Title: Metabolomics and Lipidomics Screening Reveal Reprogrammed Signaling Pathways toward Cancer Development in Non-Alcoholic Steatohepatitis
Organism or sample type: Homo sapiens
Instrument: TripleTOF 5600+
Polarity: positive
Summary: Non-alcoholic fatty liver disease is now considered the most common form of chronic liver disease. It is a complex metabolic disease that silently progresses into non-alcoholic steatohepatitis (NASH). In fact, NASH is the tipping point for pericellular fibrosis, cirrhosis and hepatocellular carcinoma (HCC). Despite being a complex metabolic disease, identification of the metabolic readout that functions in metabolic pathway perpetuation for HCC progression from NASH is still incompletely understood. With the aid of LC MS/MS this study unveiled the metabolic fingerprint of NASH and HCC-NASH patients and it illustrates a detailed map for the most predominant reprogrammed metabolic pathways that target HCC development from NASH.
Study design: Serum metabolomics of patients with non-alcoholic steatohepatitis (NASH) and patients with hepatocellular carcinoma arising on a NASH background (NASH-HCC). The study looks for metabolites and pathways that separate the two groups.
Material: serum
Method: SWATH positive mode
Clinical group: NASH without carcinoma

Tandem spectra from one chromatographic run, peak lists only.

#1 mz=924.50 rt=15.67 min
120.0786 39
136.0743 34
248.1244 33
416.2158 100
506.2650 47
507.2615 45
529.0668 44
545.0521 72
702.3336 45
710.3545 34
815.4171 33
840.2465 33
902.5112 48
904.8775 38
906.2844 34
907.2126 35
908.4655 43
909.5107 35
912.4637 44
913.4182 36
915.3708 52
915.4897 47
917.4886 34
918.0163 46
918.8556 44
919.3568 47
920.3081 39
922.3423 38

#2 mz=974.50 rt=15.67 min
120.0802 33
416.2051 100
490.2967 34
506.2590 69
507.2540 39
702.3381 46
798.4151 37
940.0444 33
945.4671 37
951.3258 33
951.8585 55
953.1353 52
953.3997 62
953.8289 37
957.6133 40
958.0205 44
958.2916 37
960.4240 39
961.4505 63
964.2520 48
966.8090 33
969.0016 39
969.5333 58
970.1608 35
971.3572 37
972.1325 54
972.2787 37
972.4421 63

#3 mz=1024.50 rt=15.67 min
120.0794 21
147.0733 19
248.1223 19
288.1507 19
398.1991 20
416.2116 100
506.2588 28
645.3259 19
702.3295 34
981.4069 22
1000.5643 21
1000.8530 27
1001.6307 23
1004.5559 21
1004.8155 26
1006.8200 29
1007.0775 20
1007.4794 30
1007.7357 25
1009.4921 23
1009.9302 20
1010.9847 20
1017.4110 23
1018.5621 24
1019.2817 23
1019.5545 22
1021.4058 19

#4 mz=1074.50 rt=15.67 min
248.1245 57
416.2120 100
506.2597 64
556.2618 62
702.3533 95
815.4307 51
1051.5334 60
1052.0459 44
1052.2764 65
1052.5023 74
1052.7751 44
1054.7681 40
1063.6742 47
1068.4182 40
1068.7087 45
1068.8756 58
1069.4155 54
1069.8127 41
1071.6735 65
1072.4194 45

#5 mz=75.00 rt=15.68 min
52.0191 2
53.0023 13
53.0396 6
54.0010 3
56.0486 6
57.0599 4
58.0707 5
59.0495 100
60.0474 6
60.0802 6
61.0294 13
69.0451 18
72.0481 3
72.0831 4

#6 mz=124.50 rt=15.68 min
55.0527 4
58.0651 49
59.0486 25
59.0704 13
65.0375 16
67.0531 4
70.0620 6
72.0799 13
73.0636 12
77.0392 10
79.0546 7
81.0687 4
85.0597 6
91.0543 12
93.0592 8
106.0602 10
107.0730 6
108.0778 7
109.0069 7
109.0714 5
112.0721 5
113.0567 4
114.0882 9
117.0663 6
118.0847 100
119.0870 6
121.0283 10
122.0892 6

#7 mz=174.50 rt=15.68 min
77.0371 15
84.9593 13
91.0526 15
93.0646 17
102.0883 14
105.0711 16
107.0485 28
117.0689 18
119.0809 17
121.0919 14
133.0643 25
133.0984 14
135.0443 46
135.0942 16
142.0736 12
149.0218 98
150.0269 26
151.0971 17
152.0654 15
152.1413 17
158.1011 14
158.1523 100
161.1030 16
162.1120 15
163.0423 21
166.0935 14
170.0930 20
172.1141 15

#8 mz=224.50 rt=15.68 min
77.0396 19
91.0545 31
93.0701 31
95.0840 30
109.1017 21
121.0289 19
129.0698 20
140.9999 26
145.1015 24
147.1160 27
149.0230 98
158.0265 22
159.0652 49
165.0570 38
173.0832 26
175.1450 27
177.0542 32
205.1597 100
209.1514 26
213.1651 22
214.0875 27
214.2535 71
217.1057 39
219.1739 22
220.1862 29
221.0807 19
221.1902 22
222.1151 45

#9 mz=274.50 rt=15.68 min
57.0694 3
112.8946 2
121.0279 3
144.1745 2
149.0226 100
150.0254 12
201.0460 4
205.0871 8
255.1651 2
256.3000 40
257.3038 10
265.1732 3
268.2632 9
269.2668 2

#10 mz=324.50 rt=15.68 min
59.0500 29
69.0697 6
98.9840 6
112.8970 8
115.1108 9
117.0904 6
133.0980 7
159.0796 7
171.1151 7
173.1521 26
175.1369 10
199.1692 9
231.1919 11
287.1997 13
293.2094 7
301.1394 6
307.1275 7
307.2476 100
308.2524 17
309.1470 7
309.2491 11
311.2252 11
312.3273 41
313.3270 8
314.3436 27
318.2790 8
320.2954 9
321.1506 10

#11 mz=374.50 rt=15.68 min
105.0691 51
112.8941 18
121.0613 20
129.0529 27
149.0225 72
197.0783 21
209.1245 30
233.1128 23
268.2634 69
275.1746 19
292.1953 31
293.1893 43
302.1821 56
309.2583 32
331.1261 29
337.2469 18
352.2788 18
353.2120 19
355.0702 53
355.2675 23
356.0756 23
356.2641 20
358.2932 100
362.1674 17
363.2036 18
367.1943 22
370.2953 28
371.3162 19

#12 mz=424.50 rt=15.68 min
119.0851 9
193.1044 13
221.0826 14
257.0715 54
267.1210 9
376.2593 27
377.2684 10
387.1914 17
391.2803 13
401.2735 10
403.1885 13
407.2378 14
409.1618 45
409.2746 13
410.1668 15
411.2807 9
412.3044 10
413.2656 27
414.2142 100
414.2874 13
415.2159 40
416.2146 19
417.2050 11
417.2620 43
419.2227 13
421.2420 17
421.3176 12
422.2527 11
